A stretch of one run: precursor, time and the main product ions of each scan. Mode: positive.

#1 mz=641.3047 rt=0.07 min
624.295 [100]; 267.235 [55]; 339.955 [31]; 623.379 [21]; 552.833 [4]; 345.252 [4]; 396.935 [4]; 123.113 [4]; 368.453 [4]; 437.050 [4]

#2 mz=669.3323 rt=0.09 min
295.215 [100]; 652.356 [94]; 339.974 [61]; 651.609 [22]; 277.293 [12]; 634.464 [8]; 181.160 [7]; 484.361 [7]; 650.320 [7]; 538.779 [6]

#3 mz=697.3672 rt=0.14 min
323.313 [100]; 680.352 [61]; 340.048 [50]; 679.655 [13]; 512.441 [12]; 678.584 [11]; 675.355 [9]; 689.237 [9]; 542.524 [8]; 567.305 [7]

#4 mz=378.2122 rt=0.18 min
360.166 [100]; 361.179 [85]; 98.887 [46]; 155.065 [44]; 113.064 [35]; 315.012 [30]; 97.049 [30]; 247.826 [29]; 333.337 [29]; 123.117 [26]

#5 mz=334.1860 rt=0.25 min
316.987 [100]; 171.127 [51]; 101.134 [41]; 140.922 [38]; 315.879 [36]; 306.279 [29]; 97.094 [28]; 215.001 [27]; 113.109 [26]; 157.133 [26]

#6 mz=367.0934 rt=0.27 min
309.039 [100]; 349.201 [48]; 340.124 [31]; 331.338 [12]; 307.062 [11]; 123.027 [8]; 237.051 [8]; 350.400 [8]; 235.032 [8]; 251.060 [7]

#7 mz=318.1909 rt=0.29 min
301.206 [100]; 157.038 [35]; 99.122 [14]; 113.108 [14]; 95.038 [12]; 255.101 [12]; 111.040 [11]; 97.068 [11]; 273.189 [10]; 283.305 [9]

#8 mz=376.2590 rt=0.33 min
359.175 [100]; 358.124 [96]; 331.297 [73]; 313.113 [60]; 293.188 [55]; 341.203 [44]; 302.162 [36]; 169.121 [33]; 98.960 [32]; 113.104 [30]

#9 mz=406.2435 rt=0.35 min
343.120 [100]; 276.219 [86]; 388.087 [72]; 361.056 [71]; 389.195 [42]; 346.135 [36]; 99.124 [29]; 157.127 [28]; 187.159 [25]; 123.068 [25]

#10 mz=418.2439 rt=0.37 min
401.218 [100]; 374.132 [87]; 356.177 [80]; 402.353 [34]; 265.245 [32]; 384.293 [30]; 377.162 [29]; 355.312 [23]; 363.342 [23]; 391.260 [22]

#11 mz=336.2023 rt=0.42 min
291.098 [100]; 318.362 [80]; 273.151 [54]; 319.163 [50]; 115.131 [45]; 285.339 [44]; 170.977 [40]; 299.991 [31]; 262.310 [28]; 290.018 [28]

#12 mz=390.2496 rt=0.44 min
148.979 [100]; 279.122 [77]; 113.145 [30]; 167.049 [22]; 374.346 [17]; 373.318 [16]; 261.170 [12]; 346.322 [11]; 345.223 [10]; 355.310 [10]

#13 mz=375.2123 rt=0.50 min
358.267 [100]; 293.246 [95]; 357.161 [40]; 302.220 [36]; 125.162 [17]; 209.251 [14]; 331.215 [14]; 263.256 [10]; 329.672 [10]; 256.227 [8]

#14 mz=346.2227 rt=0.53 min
329.238 [100]; 283.330 [44]; 328.278 [37]; 301.235 [36]; 295.233 [28]; 99.123 [19]; 241.119 [16]; 223.124 [15]; 255.111 [14]; 282.354 [13]

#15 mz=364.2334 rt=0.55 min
346.216 [100]; 347.231 [67]; 169.179 [48]; 171.166 [40]; 115.056 [34]; 334.013 [31]; 319.203 [24]; 301.183 [24]; 248.867 [23]; 302.353 [20]

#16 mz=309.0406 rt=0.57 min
291.269 [100]; 273.204 [22]; 249.232 [16]; 123.109 [16]; 263.160 [15]; 251.182 [14]; 179.128 [12]; 197.106 [9]; 277.348 [9]; 164.925 [9]

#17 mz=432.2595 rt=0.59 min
387.211 [100]; 415.297 [43]; 369.082 [20]; 414.312 [10]; 397.246 [10]; 281.162 [7]; 355.291 [5]; 327.345 [5]; 99.085 [5]; 127.030 [4]

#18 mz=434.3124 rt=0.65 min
417.215 [100]; 389.252 [89]; 371.070 [46]; 399.447 [45]; 157.078 [40]; 416.277 [39]; 392.800 [30]; 359.436 [30]; 388.348 [29]; 139.115 [27]

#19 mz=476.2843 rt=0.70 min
459.210 [100]; 460.259 [88]; 414.259 [20]; 416.819 [18]; 285.107 [16]; 432.078 [16]; 419.201 [16]; 385.343 [15]; 379.037 [15]; 193.000 [15]

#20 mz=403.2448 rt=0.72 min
385.195 [100]; 386.127 [32]; 342.779 [23]; 255.281 [22]; 367.273 [21]; 358.844 [19]; 329.111 [16]; 312.162 [15]; 345.177 [13]; 358.190 [13]

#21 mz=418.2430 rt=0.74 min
401.286 [100]; 373.162 [39]; 355.316 [33]; 288.276 [27]; 341.299 [23]; 383.283 [22]; 358.350 [22]; 113.055 [22]; 362.187 [14]; 318.323 [13]

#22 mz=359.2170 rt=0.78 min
341.316 [100]; 314.266 [40]; 342.261 [35]; 313.286 [27]; 299.287 [23]; 340.414 [22]; 197.071 [19]; 261.165 [18]; 226.985 [18]; 283.125 [17]

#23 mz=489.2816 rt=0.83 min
472.166 [100]; 444.038 [68]; 433.059 [53]; 369.191 [48]; 359.392 [47]; 386.897 [46]; 455.387 [44]; 391.276 [41]; 406.723 [38]; 429.180 [36]

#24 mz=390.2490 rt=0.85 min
373.118 [100]; 345.168 [31]; 372.092 [24]; 327.239 [17]; 306.192 [13]; 153.075 [12]; 354.901 [12]; 260.291 [9]; 101.136 [8]; 339.321 [8]

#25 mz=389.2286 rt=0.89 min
371.305 [100]; 372.186 [60]; 344.230 [47]; 354.281 [38]; 326.256 [24]; 380.798 [16]; 352.836 [16]; 214.008 [16]; 369.863 [15]; 136.850 [13]

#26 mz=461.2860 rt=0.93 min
443.485 [100]; 444.255 [65]; 426.141 [41]; 416.333 [35]; 363.165 [33]; 341.258 [25]; 400.810 [24]; 329.210 [23]; 255.130 [22]; 209.139 [22]

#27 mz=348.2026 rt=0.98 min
331.175 [100]; 330.234 [33]; 289.286 [20]; 273.271 [20]; 313.118 [16]; 301.956 [12]; 157.108 [11]; 261.239 [11]; 125.151 [11]; 114.987 [10]

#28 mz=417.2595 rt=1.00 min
399.192 [100]; 357.145 [42]; 400.234 [33]; 319.178 [29]; 371.929 [29]; 373.372 [28]; 258.961 [20]; 354.389 [20]; 330.276 [20]; 311.044 [18]

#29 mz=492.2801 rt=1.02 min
475.288 [100]; 394.989 [22]; 433.173 [20]; 363.243 [19]; 434.677 [19]; 397.403 [12]; 157.052 [11]; 476.281 [11]; 179.089 [11]; 353.317 [10]

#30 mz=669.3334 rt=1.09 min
652.441 [100]; 295.268 [95]; 651.509 [76]; 340.076 [24]; 538.860 [12]; 523.250 [12]; 611.451 [12]; 323.158 [11]; 321.812 [10]; 398.461 [10]

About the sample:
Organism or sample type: Homo sapiens
Instrument: LTQ Orbitrap Velos
Method: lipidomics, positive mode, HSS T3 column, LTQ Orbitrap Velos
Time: 48 h
Treatment: mock infection
Extract: MPLEx chloroform phase (lipids)
Material: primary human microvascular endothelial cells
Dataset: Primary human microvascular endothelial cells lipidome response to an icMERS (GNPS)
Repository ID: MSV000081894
